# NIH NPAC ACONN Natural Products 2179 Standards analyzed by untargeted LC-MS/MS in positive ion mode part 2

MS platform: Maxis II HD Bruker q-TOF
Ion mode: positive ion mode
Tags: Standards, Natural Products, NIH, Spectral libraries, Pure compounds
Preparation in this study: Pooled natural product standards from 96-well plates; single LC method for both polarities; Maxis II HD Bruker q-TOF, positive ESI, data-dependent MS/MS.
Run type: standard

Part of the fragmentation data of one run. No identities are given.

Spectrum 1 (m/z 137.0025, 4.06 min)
[73.936,5.5], [76.997,28.0], [77.987,40.8], [82.972,10.3], [86.077,15.3], [86.994,100.0], [88.001,13.9], [95.009,61.2], [95.997,97.7], [97.858,6.9], [98.003,11.9], [99.005,10.0], [103.903,11.6], [104.014,42.8], [108.136,9.5], [116.007,31.1], [119.952,6.7], [125.012,13.2]

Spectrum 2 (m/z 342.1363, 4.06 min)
[131.051,2.1], [145.053,2.3], [146.053,2.8], [159.071,2.4], [163.962,3.1], [186.065,3.6], [187.064,39.2], [188.066,6.4], [199.059,2.9], [214.017,2.8], [214.044,3.5], [215.059,6.2], [242.046,11.4], [243.050,5.6], [244.050,7.1], [257.067,2.5], [270.041,2.0], [271.051,61.9], [272.058,9.1], [286.016,2.4], [286.072,100.0], [287.074,10.6], [342.133,9.1]

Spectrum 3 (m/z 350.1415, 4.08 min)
[251.058,8.8], [279.052,41.5], [280.055,7.3], [294.076,100.0], [295.078,11.4]

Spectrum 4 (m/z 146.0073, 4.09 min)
[70.933,36.6], [73.970,20.9], [78.013,30.0], [79.017,36.3], [84.002,56.5], [86.001,21.1], [86.992,100.0], [95.009,38.4], [95.997,31.3], [106.979,25.4], [108.950,10.5], [108.997,29.2]

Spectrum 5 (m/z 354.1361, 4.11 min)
[77.002,2.1], [99.094,2.3], [102.961,2.2], [105.071,2.4], [119.084,2.0], [136.920,2.1], [171.068,2.2], [199.063,15.1], [212.071,3.7], [227.059,28.6], [228.038,2.2], [228.061,2.2], [255.052,18.6], [268.062,14.3], [269.066,2.2], [270.073,5.7], [281.035,6.5], [282.046,2.4], [296.022,2.0], [296.057,17.3], [297.073,4.3], [298.072,100.0], [299.078,9.1], [319.045,2.1]

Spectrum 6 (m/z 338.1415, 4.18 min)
[160.078,2.4], [172.077,2.5], [199.068,2.7], [200.072,9.3], [211.062,4.0], [226.088,5.0], [228.067,26.0], [229.069,4.6], [254.081,12.7], [267.054,4.8], [282.076,100.0], [283.081,8.5], [338.139,10.5]

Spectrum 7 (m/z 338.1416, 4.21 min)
[154.066,3.2], [172.077,6.0], [183.068,3.2], [200.073,16.0], [211.064,5.3], [212.068,2.6], [226.086,8.5], [227.062,2.4], [228.065,37.3], [229.067,3.6], [236.065,2.7], [239.058,5.1], [252.063,2.2], [254.037,2.2], [254.081,14.1], [255.087,4.6], [264.060,2.4], [267.052,5.8], [268.053,3.2], [282.076,100.0], [283.077,9.9], [338.139,8.1]

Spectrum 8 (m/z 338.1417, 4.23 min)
[121.104,3.6], [137.048,2.9], [156.079,3.4], [157.031,3.8], [160.078,3.0], [162.070,2.7], [172.078,2.6], [173.079,2.5], [180.086,4.2], [186.061,3.1], [197.974,4.5], [198.090,4.5], [200.073,23.9], [208.076,2.6], [209.079,2.6], [211.061,5.8], [212.172,4.3], [223.065,3.0], [226.085,5.9], [227.052,2.5], [228.017,2.5], [228.069,39.6], [229.068,5.2], [236.068,3.4], [237.076,3.1], [239.048,3.4], [254.081,21.7], [256.058,2.3], [267.045,12.4], [270.074,3.0], [280.063,5.2], [282.036,3.0], [282.077,100.0], [283.079,14.0], [284.053,2.5], [284.080,2.3]

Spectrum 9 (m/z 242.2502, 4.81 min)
[70.064,11.8], [93.067,9.6], [98.891,5.0], [128.143,7.2], [134.097,16.8], [154.156,6.4], [213.948,10.8], [224.236,15.8], [242.247,100.0]

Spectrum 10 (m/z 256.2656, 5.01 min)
[71.083,4.3], [78.012,12.1], [79.021,29.5], [84.080,14.7], [92.051,4.9], [92.951,6.6], [97.099,3.6], [112.113,4.3], [117.977,3.7], [118.969,5.6], [143.077,5.3], [155.937,3.2], [178.950,16.4], [191.998,3.7], [196.213,8.8], [210.935,6.6], [215.017,5.6], [233.899,4.4], [238.195,3.6], [238.250,2.9], [256.267,100.0]

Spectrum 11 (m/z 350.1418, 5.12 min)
[182.097,2.8], [225.045,2.4], [236.071,3.5], [238.090,3.6], [251.054,2.4], [252.065,8.2], [253.085,2.2], [264.064,12.7], [265.072,9.0], [266.082,11.1], [267.040,2.9], [267.083,4.8], [268.062,2.6], [275.063,2.1], [277.070,3.6], [279.053,3.1], [280.061,48.2], [281.067,7.5], [282.077,10.1], [291.091,3.6], [292.061,100.0], [293.063,14.6], [294.077,40.2], [295.077,6.0], [306.076,3.2], [307.118,3.9], [318.051,2.1], [318.118,2.8], [320.090,6.8], [335.119,10.7], [336.125,2.3], [350.139,68.3]

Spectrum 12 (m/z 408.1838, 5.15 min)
[155.180,2.5], [177.058,3.4], [182.087,2.9], [232.053,3.6], [238.048,4.3], [238.086,2.5], [240.071,4.0], [260.066,2.6], [262.055,2.5], [264.067,14.6], [266.080,16.1], [267.050,8.1], [268.057,5.6], [280.061,48.3], [281.059,5.4], [282.075,21.3], [285.052,2.5], [286.071,6.9], [291.029,5.0], [292.061,100.0], [292.096,9.3], [293.064,13.4], [294.074,57.8], [295.080,6.7], [305.062,2.8], [307.121,5.6], [313.271,2.7], [317.105,3.1], [320.084,3.4], [334.118,5.1], [335.113,14.3], [336.125,2.8], [350.077,5.0], [350.139,97.2], [351.141,21.7], [352.141,2.6]

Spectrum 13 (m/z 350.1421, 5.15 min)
[102.956,10.1], [120.083,11.5], [132.043,8.9], [144.986,6.3], [180.866,5.6], [193.204,6.2], [195.117,4.4], [221.074,7.6], [223.061,5.4], [231.015,10.1], [236.074,15.4], [237.000,9.4], [264.064,6.8], [266.054,9.1], [266.084,12.2], [270.269,5.3], [276.065,3.8], [280.060,41.4], [282.089,7.2], [292.059,100.0], [293.059,31.7], [294.077,76.5], [295.092,11.7], [301.075,10.7], [306.084,10.3], [311.260,4.8], [318.106,8.0], [332.091,4.2], [334.110,5.1]

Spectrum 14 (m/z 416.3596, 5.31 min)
[79.020,100.0], [80.026,2.9], [80.948,4.8], [81.069,6.4], [82.073,2.4], [83.083,3.7], [85.098,2.5], [95.087,2.7], [98.920,2.4], [107.087,4.9], [109.102,7.1], [111.116,2.7], [114.094,9.6], [119.087,4.3], [120.092,2.5], [121.098,2.6], [135.121,3.3], [141.110,2.4], [142.122,3.3], [156.140,2.9], [163.152,2.3], [164.156,2.5], [167.039,2.4], [167.184,2.3], [184.178,2.8], [198.184,2.5], [240.269,2.5], [254.246,2.5], [266.049,3.5], [303.305,6.9], [321.318,19.4], [322.318,5.1], [333.882,2.6], [338.342,46.5], [339.344,8.6], [358.173,3.6]

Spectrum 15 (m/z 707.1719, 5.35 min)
[91.056,1.3], [219.132,0.6], [225.047,1.8], [226.044,0.8], [227.041,0.9], [244.063,0.6], [267.126,0.6], [285.013,0.9], [286.018,0.6], [287.923,0.6], [300.062,1.1], [301.057,1.1], [302.067,1.3], [303.060,1.0], [355.084,0.7], [356.072,0.5], [359.066,1.0], [372.102,0.7], [431.080,1.0], [471.896,0.6], [521.338,0.6], [531.488,0.5], [580.389,0.6], [707.174,100.0]

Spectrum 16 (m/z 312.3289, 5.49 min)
[162.954,68.3], [236.161,52.2], [238.172,81.9], [256.273,100.0], [271.172,49.7], [272.188,79.4], [302.930,73.4]

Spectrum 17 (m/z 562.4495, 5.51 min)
[71.085,1.6], [117.068,2.1], [119.068,1.9], [119.087,1.8], [133.102,3.3], [135.083,2.5], [141.070,1.3], [143.086,3.8], [145.101,3.8], [158.104,1.3], [175.114,2.9], [177.123,2.6], [185.101,1.4], [201.125,1.7], [259.124,1.5], [268.305,1.6], [270.193,1.4], [271.325,1.4], [280.300,2.2], [282.316,59.3], [283.320,8.6], [298.312,4.3], [309.378,1.5], [322.306,2.9], [324.324,1.6], [370.329,5.2], [443.274,1.2], [500.452,2.0], [516.447,4.6], [526.434,4.5], [544.435,5.0], [562.450,100.0]

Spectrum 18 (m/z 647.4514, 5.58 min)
[145.901,0.6], [148.956,0.6], [149.136,0.7], [158.965,0.8], [161.101,0.8], [162.996,0.6], [184.894,1.4], [193.126,0.6], [198.056,0.8], [239.074,1.0], [247.091,0.7], [254.049,0.6], [283.959,0.7], [295.035,0.7], [300.807,0.8], [310.836,0.8], [325.079,0.6], [365.029,0.9], [385.185,0.6], [391.262,0.6], [405.051,0.6], [406.183,1.2], [423.199,3.6], [425.193,0.7], [435.353,1.3], [441.294,0.7], [455.941,0.8], [535.325,9.0], [536.323,2.4], [537.352,0.8], [543.388,0.8], [570.002,0.6], [591.417,0.7], [605.102,0.7], [645.136,0.8], [647.451,100.0]

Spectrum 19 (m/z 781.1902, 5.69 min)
[73.046,1.2], [90.979,1.8], [104.109,2.2], [109.101,1.0], [164.006,1.1], [165.076,1.3], [168.055,1.0], [202.028,1.6], [227.039,4.5], [246.005,1.1], [266.992,2.3], [271.883,1.1], [284.041,1.4], [286.026,1.1], [287.008,3.4], [297.088,1.3], [301.065,1.5], [302.062,2.0], [320.861,1.5], [350.211,1.2], [355.077,3.3], [356.041,1.3], [356.070,2.8], [358.077,3.4], [372.108,1.1], [373.103,2.5], [374.110,1.1], [375.099,3.3], [380.753,1.1], [419.009,1.1], [449.140,1.5], [507.098,1.6], [592.497,1.2], [717.541,1.1], [766.031,1.6], [781.191,100.0]

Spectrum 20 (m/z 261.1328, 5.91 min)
[79.008,9.5], [79.021,14.2], [115.967,7.0], [116.980,7.6], [120.925,3.8], [122.942,6.3], [123.114,6.5], [124.052,4.7], [131.951,7.2], [133.068,6.0], [133.106,4.5], [138.954,5.0], [143.084,4.7], [153.072,5.5], [154.949,6.7], [155.959,5.2], [162.982,8.5], [170.994,10.7], [180.990,16.1], [182.999,6.3], [187.100,4.7], [189.094,5.3], [191.065,8.2], [193.953,2.4], [202.986,5.2], [206.112,5.8], [210.882,3.6], [212.024,4.9], [220.868,8.9], [228.894,6.0], [261.133,100.0]

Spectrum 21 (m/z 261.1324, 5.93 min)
[79.019,4.5], [85.942,3.0], [92.954,4.3], [93.955,1.9], [116.972,2.1], [131.050,2.8], [132.920,2.6], [133.063,2.2], [133.099,3.1], [135.075,2.7], [139.926,3.4], [141.070,2.8], [142.949,3.3], [145.067,3.6], [147.063,4.0], [149.063,7.3], [152.950,3.7], [152.991,2.7], [153.985,3.5], [154.943,2.7], [155.958,4.0], [170.996,13.7], [174.066,2.5], [184.936,4.1], [185.861,2.0], [192.869,4.4], [194.010,8.2], [201.995,5.7], [204.004,3.0], [215.892,2.4], [220.877,10.7], [228.896,6.5], [233.867,3.1], [233.897,6.2], [246.902,2.1], [261.132,100.0]

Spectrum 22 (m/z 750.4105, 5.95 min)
[147.118,2.5], [331.146,3.9], [333.066,3.1], [387.207,3.4], [487.182,3.6], [653.324,3.2], [693.348,10.4], [694.356,6.3], [695.349,2.8], [709.383,100.0], [710.388,38.2], [711.380,32.9], [712.390,3.2]

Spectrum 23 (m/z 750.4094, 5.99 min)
[147.119,2.1], [331.148,3.4], [333.065,3.3], [387.207,3.2], [471.154,2.2], [487.181,2.3], [653.325,2.7], [693.353,16.0], [694.355,7.1], [695.351,4.4], [709.384,100.0], [710.389,38.0], [711.384,28.7], [712.386,3.5]

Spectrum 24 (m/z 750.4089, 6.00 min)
[147.117,2.1], [331.146,4.1], [333.068,2.5], [387.210,3.8], [653.323,2.3], [693.353,14.2], [694.358,5.2], [695.351,4.8], [709.384,100.0], [710.388,35.7], [711.385,32.7], [712.383,3.5]

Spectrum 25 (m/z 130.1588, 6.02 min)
[78.011,21.5], [103.052,5.5], [118.966,11.6], [130.161,100.0]

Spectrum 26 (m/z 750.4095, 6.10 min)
[331.148,2.5], [387.206,2.7], [693.343,18.0], [694.362,4.5], [695.353,3.8], [696.351,2.5], [709.385,100.0], [710.388,41.1], [711.382,33.4], [712.387,4.8]

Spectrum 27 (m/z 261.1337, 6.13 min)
[92.914,3.3], [93.953,3.0], [99.899,6.4], [105.071,3.4], [109.053,1.5], [115.967,6.0], [116.970,2.8], [116.994,2.7], [119.086,3.1], [120.924,2.2], [121.060,3.1], [121.956,3.1], [122.096,4.4], [123.044,3.5], [124.935,8.9], [133.096,2.9], [139.926,10.5], [154.955,9.5], [155.062,3.2], [156.963,3.3], [165.952,2.7], [170.993,10.8], [172.074,3.0], [172.959,4.6], [173.097,5.0], [189.007,8.8], [194.011,12.4], [205.118,1.9], [215.892,1.8], [220.139,3.1], [220.882,6.3], [228.890,4.7], [233.895,2.8], [251.918,1.8], [261.131,100.0]

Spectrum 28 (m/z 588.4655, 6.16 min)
[80.947,15.0], [91.053,11.0], [98.065,9.2], [112.111,12.2], [115.055,9.6], [119.087,15.6], [120.089,9.8], [130.048,9.3], [131.094,32.6], [136.005,8.8], [143.089,9.3], [144.070,12.2], [159.120,56.9], [161.131,18.5], [170.088,10.0], [171.118,8.3], [181.138,9.2], [182.972,11.7], [184.886,22.5], [184.987,9.1], [216.969,8.4], [234.870,8.6], [247.935,8.4], [282.317,44.8], [283.320,35.9], [298.316,15.5], [304.251,15.3], [311.144,11.2], [322.308,16.6], [330.995,13.9], [359.030,12.4], [511.433,8.4], [518.206,11.7], [528.458,30.6], [548.794,11.9], [588.471,100.0]

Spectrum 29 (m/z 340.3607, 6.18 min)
[104.987,7.6], [115.053,7.7], [155.143,8.1], [157.963,8.0], [159.012,5.6], [174.903,6.7], [200.922,8.9], [209.071,7.1], [213.130,6.5], [280.898,7.3], [322.353,15.9], [323.240,5.1], [335.271,7.5], [340.358,100.0]

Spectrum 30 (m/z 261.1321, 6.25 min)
[79.021,3.5], [107.052,4.9], [109.052,5.7], [116.973,5.6], [117.980,3.1], [122.069,6.9], [127.050,5.3], [129.073,4.2], [131.050,4.2], [131.087,3.0], [132.058,3.4], [133.068,5.7], [136.078,7.4], [139.926,5.0], [145.101,4.8], [147.083,3.9], [152.983,4.7], [154.946,11.1], [154.968,6.6], [156.948,5.0], [161.095,5.1], [170.993,8.4], [172.955,4.0], [172.990,3.7], [189.006,8.3], [190.956,5.2], [192.869,7.1], [193.881,3.3], [194.015,18.3], [201.998,3.7], [204.013,4.1], [205.092,6.2], [215.882,6.4], [245.152,3.5], [251.904,4.4], [261.131,100.0]

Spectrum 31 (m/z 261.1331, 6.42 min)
[91.050,4.8], [92.946,1.8], [104.911,3.7], [105.047,4.2], [115.964,2.9], [118.990,2.8], [121.067,2.7], [133.953,3.4], [134.942,2.1], [142.081,4.2], [145.064,3.5], [147.083,3.9], [152.984,3.1], [154.946,3.8], [155.954,4.7], [169.918,3.2], [170.998,15.4], [173.020,3.1], [180.995,1.9], [182.962,2.0], [184.945,1.5], [189.010,8.1], [194.012,2.6], [195.013,1.5], [205.120,2.4], [210.888,2.3], [219.111,2.1], [220.859,2.2], [228.906,3.6], [232.914,2.3], [233.902,4.7], [245.156,2.0], [246.904,2.6], [251.911,1.8], [261.130,100.0]

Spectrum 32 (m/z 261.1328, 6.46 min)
[91.054,3.7], [93.956,3.8], [105.960,6.0], [126.935,2.9], [126.967,3.2], [133.062,6.3], [133.097,3.2], [133.974,3.3], [136.073,3.8], [138.937,2.6], [139.004,2.5], [145.062,5.6], [147.046,3.7], [154.979,3.7], [158.050,3.1], [166.962,1.9], [170.996,7.8], [173.090,3.5], [175.869,2.3], [176.002,3.7], [176.102,2.5], [182.932,5.2], [183.927,3.5], [184.978,2.3], [189.008,2.0], [194.010,3.3], [206.118,3.9], [217.160,3.4], [228.895,12.8], [261.132,100.0]

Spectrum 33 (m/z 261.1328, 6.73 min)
[74.935,3.1], [91.054,3.5], [92.951,4.7], [93.071,4.9], [95.048,3.3], [96.941,3.5], [102.946,3.5], [105.031,2.3], [115.961,2.8], [118.061,5.3], [120.074,3.1], [133.967,3.0], [148.077,4.1], [154.946,3.1], [155.064,5.1], [166.954,1.9], [170.997,35.7], [172.005,2.9], [172.991,3.8], [173.100,2.9], [176.005,4.7], [189.098,2.5], [194.016,7.3], [196.010,2.7], [206.118,3.5], [220.152,2.4], [228.887,4.3], [245.150,4.0], [251.910,2.9], [261.132,100.0]

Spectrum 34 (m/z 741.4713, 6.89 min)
[147.121,4.2], [158.977,3.4], [181.975,3.3], [226.956,8.4], [251.050,16.0], [255.053,3.3], [307.111,7.3], [327.082,11.8], [328.080,5.7], [351.997,4.3], [363.174,4.3], [383.000,3.6], [383.140,34.5], [384.140,12.4], [437.186,4.8], [438.084,3.4], [439.206,61.6], [440.215,13.5], [442.213,3.2], [453.171,4.8], [495.270,87.6], [496.270,36.1], [497.271,6.2], [551.164,5.2], [551.333,60.3], [552.322,10.5], [552.346,10.3], [553.341,4.4], [607.397,71.8], [608.405,29.8], [609.412,4.6], [663.458,100.0], [664.461,26.2], [665.457,6.3], [679.463,3.5], [685.441,9.3]

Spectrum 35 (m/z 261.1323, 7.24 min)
[74.935,5.2], [79.019,4.0], [83.049,4.8], [93.072,5.6], [98.960,3.7], [109.053,6.7], [116.971,2.9], [133.066,3.6], [147.069,4.5], [148.114,3.3], [152.956,2.9], [154.941,3.0], [162.982,4.9], [164.108,3.5], [164.962,4.0], [170.999,6.9], [176.004,2.6], [184.038,2.7], [188.998,4.1], [189.104,5.6], [228.897,9.1], [233.905,4.0], [261.131,100.0]

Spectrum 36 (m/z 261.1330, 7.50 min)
[74.937,4.7], [79.017,3.3], [92.948,3.0], [131.044,2.3], [132.055,3.4], [133.067,3.8], [145.105,2.6], [147.084,3.9], [148.071,2.4], [148.093,4.3], [154.969,3.5], [159.080,3.3], [161.089,3.5], [170.996,10.1], [189.089,5.1], [190.994,2.9], [193.963,3.4], [201.035,2.6], [203.143,3.7], [205.123,5.7], [215.989,5.1], [218.134,1.7], [219.117,4.0], [221.066,3.3], [238.004,1.9], [256.868,2.7], [261.131,100.0]

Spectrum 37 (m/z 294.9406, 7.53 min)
[90.976,39.7], [108.988,10.4], [158.966,100.0], [169.007,14.9], [226.944,33.7]

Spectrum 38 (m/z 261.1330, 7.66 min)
[91.056,1.7], [116.961,2.8], [117.069,2.3], [119.047,3.4], [121.065,5.7], [128.053,4.1], [154.947,3.0], [154.978,4.4], [164.104,2.5], [170.993,2.2], [192.951,2.9], [194.010,1.8], [204.146,2.4], [210.881,1.7], [228.902,1.4], [246.906,2.3], [261.131,100.0]

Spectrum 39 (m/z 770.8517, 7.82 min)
[90.976,60.2], [158.966,63.7], [226.952,100.0], [227.957,4.0], [294.940,5.8], [295.950,2.0], [362.927,30.7], [430.870,2.5], [430.914,29.4], [498.899,6.9]

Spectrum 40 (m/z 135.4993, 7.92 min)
[71.927,18.8], [72.938,32.9], [74.011,11.8], [77.983,11.2], [79.946,9.6], [83.877,11.7], [86.003,41.5], [86.962,13.6], [86.992,100.0], [87.904,9.8], [87.998,14.5], [88.913,7.2], [88.960,11.1], [90.912,10.0], [90.947,50.0], [95.009,36.8], [95.999,28.9], [97.012,10.4], [100.946,12.2], [102.955,4.7], [104.015,75.9], [106.925,13.9], [107.952,7.1], [108.958,47.6], [113.021,8.1], [114.992,13.7], [116.014,11.9], [116.909,13.2], [117.942,7.2], [118.925,5.5], [118.991,6.8], [120.967,17.3], [122.972,5.2], [123.994,8.6], [132.952,7.5], [133.918,6.6]
